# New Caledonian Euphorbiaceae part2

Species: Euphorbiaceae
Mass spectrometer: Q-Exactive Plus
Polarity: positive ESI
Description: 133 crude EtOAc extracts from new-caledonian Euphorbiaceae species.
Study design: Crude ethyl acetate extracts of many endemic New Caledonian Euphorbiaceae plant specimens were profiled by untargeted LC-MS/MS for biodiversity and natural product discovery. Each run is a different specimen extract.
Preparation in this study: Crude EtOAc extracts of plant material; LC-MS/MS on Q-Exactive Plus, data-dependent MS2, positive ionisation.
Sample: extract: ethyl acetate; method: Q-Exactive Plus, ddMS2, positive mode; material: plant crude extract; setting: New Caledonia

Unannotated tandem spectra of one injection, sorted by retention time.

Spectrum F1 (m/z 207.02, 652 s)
95.0607 30
115.9643 999
133.9748 197
137.0822 122
165.1132 35

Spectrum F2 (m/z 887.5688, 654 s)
459.2172 493
460.2227 156
461.2334 144
473.2343 319
487.2513 153
515.2446 219
533.2549 816
534.2588 185
547.2756 159
549.2499 635
575.2662 374
579.2239 389
580.2281 217
592.2678 217
593.2764 999
594.2776 157
608.2604 159
609.2708 421
809.5388 281
827.5471 919
828.5510 269
887.5673 776

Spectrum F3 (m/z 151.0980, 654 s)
63.9058 35
67.0297 103
68.0331 61
68.0501 96
69.0453 90
82.0656 40
83.0608 82
84.0561 70
93.0453 34
95.0609 39
97.0766 32
107.0605 26
109.0765 143
110.0717 466
110.0834 63
111.0794 808
122.0715 39
123.0918 29
124.0871 162
134.0714 95
135.0918 24
151.0977 999

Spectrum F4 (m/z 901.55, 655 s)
69.0706 39
83.0860 33
459.2166 31
499.2125 252
500.2080 32
501.2358 42
517.2228 273
518.2296 82
519.2361 32
527.2066 62
529.2238 222
530.2285 41
535.2339 54
545.2181 999
546.2216 182
555.2031 83
561.2070 46
562.2197 41
563.2278 53
573.2128 271
574.2167 53
605.2393 112

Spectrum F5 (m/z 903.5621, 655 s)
459.2178 379
460.2253 999
461.2309 301
473.2349 274
487.2543 136
492.2527 651
493.2566 133
505.2208 229
515.2457 178
518.2279 142
519.2390 876
520.2450 469
530.2275 113
533.2551 399
545.2159 243
546.2169 439
547.2801 395
548.2766 156
575.2681 335
593.2777 142
606.2866 262
635.2858 214

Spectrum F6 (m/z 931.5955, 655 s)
519.2394 99
520.2443 53
533.2554 103
565.2408 36
579.2606 36
591.2602 30
592.2667 58
593.2763 999
594.2794 206
652.2897 194
653.2969 446
654.3004 81

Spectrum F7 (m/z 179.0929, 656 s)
56.0138 596
56.0501 37
68.0500 59
95.0607 304
96.0561 52
96.9380 35
97.0400 364
97.0765 65
109.0765 39
110.0715 158
112.0869 52
120.0558 57
122.0713 44
134.9561 36
136.0869 204
137.0821 999
137.1073 41
138.1024 110
155.9746 76
161.0822 64
162.1025 93
179.0929 202

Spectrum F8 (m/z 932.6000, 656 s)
519.2391 82
520.2438 82
533.2547 113
534.2598 61
565.2397 42
579.2591 34
592.2675 41
593.2757 999
594.2789 570
595.2825 61
652.2889 160
653.2955 467
654.2997 255

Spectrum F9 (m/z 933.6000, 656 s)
519.2370 47
520.2429 92
521.2487 57
533.2554 71
534.2585 124
535.2628 35
566.2433 43
578.2468 31
580.2642 31
593.2755 521
594.2788 999
595.2817 309
652.2884 68
653.2942 319
654.2993 431
655.3032 138

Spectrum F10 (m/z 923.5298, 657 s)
523.2119 38
551.2051 999
552.2092 155
569.2181 59
585.2097 53
586.2166 42
595.1945 209
596.1965 34
601.2424 48
627.2171 40
645.2322 82

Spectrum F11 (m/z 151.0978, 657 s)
67.0298 94
68.0331 42
68.0502 93
69.0454 87
82.0657 40
83.0609 74
84.0562 73
93.0452 33
95.0607 34
97.0764 28
107.0609 27
109.0766 126
110.0717 468
111.0795 849
122.0715 34
123.0920 27
124.0872 161
134.0714 106
135.0918 28
151.0978 999

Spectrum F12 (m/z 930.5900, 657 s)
519.2394 135
520.2455 51
533.2559 94
565.2422 77
577.2449 34
579.2604 65
591.2606 84
592.2672 69
593.2764 999
652.2893 216
653.2971 392
